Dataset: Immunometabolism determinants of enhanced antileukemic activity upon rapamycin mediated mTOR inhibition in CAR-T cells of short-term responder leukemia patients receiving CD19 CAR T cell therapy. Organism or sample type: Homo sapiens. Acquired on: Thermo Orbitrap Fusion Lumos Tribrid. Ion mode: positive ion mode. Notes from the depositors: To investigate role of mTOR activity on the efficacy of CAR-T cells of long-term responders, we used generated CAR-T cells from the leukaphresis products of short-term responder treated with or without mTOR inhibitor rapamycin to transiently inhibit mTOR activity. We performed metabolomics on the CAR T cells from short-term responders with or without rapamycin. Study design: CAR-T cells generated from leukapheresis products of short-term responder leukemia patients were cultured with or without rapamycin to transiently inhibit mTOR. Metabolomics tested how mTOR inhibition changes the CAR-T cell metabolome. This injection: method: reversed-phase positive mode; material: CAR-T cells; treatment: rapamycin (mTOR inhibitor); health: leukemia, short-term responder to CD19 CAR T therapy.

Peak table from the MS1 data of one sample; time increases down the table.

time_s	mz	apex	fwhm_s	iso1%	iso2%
308	135.945	2.5e6	8	-	-
310	132.052	4.1e6	4	-	-
311	167.081	3.8e6	5	-	-
312	104.058	5.4e6	2	-	-
313	167.083	6.3e6	7	-	-
313	121.089	2.2e6	10	-	-
313	121.080	1.9e6	5	-	-
315	167.090	7.4e8	10	9	-
315	121.084	3.1e8	10	8	-
315	166.087	1.5e7	10	-	-
315	132.052	8.8e6	9	9	-
315	104.058	8.4e6	8	8	-
315	120.081	6.6e6	10	-	-
315	150.063	5.9e6	10	-	-
315	141.959	3.1e6	5	-	-
315	168.086	2.4e6	8	-	-
315	333.172	1.9e6	7	19	-
316	189.072	1.0e7	10	-	-
317	104.058	7.4e6	5	9	-
317	121.090	2.0e6	5	-	-
319	167.083	2.9e6	2	-	-
323	158.961	4.6e6	13	-	-
323	116.966	2.6e6	9	-	-
324	141.959	3.6e6	8	-	-
326	158.961	4.6e6	8	-	-
331	139.982	3.9e6	8	-	-
333	135.945	2.6e6	30	-	-
334	139.982	3.9e6	6	-	-
341	141.959	4.0e6	18	-	-
344	139.982	3.9e6	13	-	-
347	158.961	4.6e6	9	-	-
347	116.966	2.9e6	32	-	-
347	135.945	2.8e6	39	-	-
354	158.961	4.5e6	5	-	-
354	139.982	3.6e6	5	-	-
360	139.982	3.8e6	9	-	-
361	158.961	4.6e6	7	-	-
361	141.959	3.7e6	7	3	-
366	139.982	3.6e6	6	-	-
366	158.961	4.5e6	7	-	-
